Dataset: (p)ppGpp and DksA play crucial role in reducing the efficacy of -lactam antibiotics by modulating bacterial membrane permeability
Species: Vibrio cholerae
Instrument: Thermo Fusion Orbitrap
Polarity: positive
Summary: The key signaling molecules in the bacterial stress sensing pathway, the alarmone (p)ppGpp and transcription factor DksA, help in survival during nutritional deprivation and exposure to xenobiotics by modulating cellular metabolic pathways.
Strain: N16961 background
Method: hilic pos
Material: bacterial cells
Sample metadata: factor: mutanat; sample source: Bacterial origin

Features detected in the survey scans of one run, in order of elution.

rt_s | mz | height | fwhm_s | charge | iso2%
68 | 732.547 | 6.2e4 | 5 | - | -
68 | 400.213 | 5.4e4 | 5 | - | -
68 | 615.956 | 4.8e4 | 7 | - | -
68 | 551.144 | 4.6e4 | 7 | - | -
68 | 534.306 | 3.8e4 | 11 | - | -
70 | 681.494 | 7.3e4 | 5 | - | -
70 | 645.466 | 7.1e4 | 5 | - | -
70 | 667.478 | 5.8e4 | 7 | - | -
70 | 747.534 | 5.3e4 | 7 | 2 | -
70 | 776.574 | 5.0e4 | 11 | - | -
70 | 297.133 | 4.7e4 | 7 | - | -
70 | 726.022 | 4.6e4 | 5 | - | -
70 | 513.318 | 3.9e4 | 5 | - | -
70 | 441.330 | 3.9e4 | 5 | - | -
70 | 689.994 | 3.8e4 | 7 | - | -
70 | 256.264 | 2.4e4 | 23 | - | -
72 | 447.201 | 7.9e4 | 7 | - | -
72 | 429.191 | 6.8e4 | 7 | - | -
72 | 528.329 | 5.4e4 | 7 | - | -
72 | 505.254 | 2.9e4 | 7 | - | -
72 | 166.086 | 2.2e4 | 7 | - | -
74 | 457.257 | 7.2e4 | 14 | - | -
74 | 139.915 | 5.1e4 | 7 | - | -
74 | 336.202 | 4.7e4 | 9 | - | -
74 | 123.080 | 2.2e4 | 7 | - | -
74 | 578.078 | 2.2e4 | 7 | - | -
75 | 529.384 | 9.3e4 | 7 | - | -
75 | 269.128 | 4.3e4 | 9 | - | -
75 | 289.141 | 2.3e4 | 11 | - | -
77 | 181.027 | 4.8e4 | 9 | - | -
77 | 748.513 | 3.8e4 | 9 | - | -
79 | 758.496 | 9.6e4 | 5 | - | -
79 | 258.243 | 9.4e4 | 5 | - | -
79 | 636.460 | 8.0e4 | 5 | - | -
79 | 842.494 | 6.6e4 | 7 | 1 | -
79 | 706.502 | 5.7e4 | 7 | - | -
79 | 300.290 | 5.6e4 | 7 | - | -
79 | 549.488 | 3.3e4 | 11 | - | -
79 | 318.191 | 2.9e4 | 11 | - | -
81 | 432.280 | 9.9e4 | 5 | - | -
81 | 468.272 | 9.9e4 | 5 | - | -
81 | 388.254 | 9.7e4 | 5 | - | -
81 | 316.321 | 9.2e4 | 7 | - | -
81 | 466.293 | 9.2e4 | 5 | - | -
81 | 285.242 | 8.8e4 | 7 | - | -
81 | 344.228 | 8.2e4 | 9 | - | -
81 | 476.275 | 7.6e4 | 9 | - | -
81 | 299.149 | 7.6e4 | 5 | - | -
81 | 476.307 | 7.4e4 | 5 | - | -
81 | 502.291 | 7.2e4 | 7 | - | -
81 | 288.253 | 7.1e4 | 11 | - | -
81 | 335.254 | 7.1e4 | 5 | - | -
81 | 520.333 | 7.1e4 | 5 | - | -
81 | 390.358 | 6.8e4 | 7 | - | -
81 | 393.240 | 6.6e4 | 7 | - | -
81 | 344.254 | 6.4e4 | 5 | - | -
81 | 583.255 | 6.4e4 | 5 | - | -
81 | 409.183 | 5.0e4 | 5 | - | -
81 | 650.396 | 4.6e4 | 5 | - | -
81 | 315.134 | 4.5e4 | 7 | - | -
81 | 672.410 | 4.5e4 | 5 | - | -
81 | 496.304 | 3.8e4 | 5 | - | -
81 | 279.171 | 3.8e4 | 5 | - | -
81 | 497.236 | 3.7e4 | 7 | - | -
81 | 244.263 | 3.7e4 | 5 | - | -
81 | 564.358 | 3.7e4 | 5 | - | -
81 | 694.422 | 3.7e4 | 5 | - | -
81 | 453.209 | 3.5e4 | 7 | - | -
81 | 628.885 | 3.5e4 | 5 | - | -
81 | 428.277 | 3.4e4 | 9 | - | -
81 | 649.526 | 3.4e4 | 5 | - | -
81 | 608.385 | 3.3e4 | 7 | - | -
81 | 652.411 | 2.8e4 | 5 | - | -
81 | 584.356 | 2.5e4 | 7 | - | -
81 | 348.311 | 2.4e4 | 9 | - | -
81 | 716.435 | 2.0e4 | 7 | - | -
81 | 370.332 | 1.4e4 | 7 | - | -
81 | 409.235 | 1.4e4 | 9 | - | -
82 | 528.189 | 9.9e4 | 9 | - | -
82 | 530.205 | 7.9e4 | 7 | - | -
82 | 300.202 | 7.2e4 | 12 | - | -
82 | 556.220 | 5.5e4 | 5 | - | -
82 | 321.131 | 4.3e4 | 11 | - | -
82 | 512.215 | 4.2e4 | 7 | - | -
82 | 442.256 | 4.2e4 | 7 | - | -
82 | 365.157 | 4.0e4 | 9 | - | -
82 | 156.138 | 3.6e4 | 9 | - | -
82 | 316.176 | 2.8e4 | 11 | - | -
84 | 239.149 | 4.0e4 | 14 | - | -
84 | 215.223 | 3.1e4 | 16 | - | -
84 | 679.512 | 2.4e4 | 9 | - | -
86 | 566.428 | 9.1e4 | 11 | 1 | -
86 | 140.002 | 9.1e4 | 19 | - | -
86 | 378.215 | 6.2e4 | 12 | 1 | -
86 | 265.131 | 6.1e4 | 12 | 1 | -
86 | 233.079 | 6.1e4 | 12 | - | -
86 | 398.313 | 5.7e4 | 7 | 1 | -
86 | 491.299 | 5.4e4 | 9 | 1 | -
86 | 316.223 | 4.7e4 | 14 | - | -
86 | 277.105 | 4.0e4 | 14 | - | -
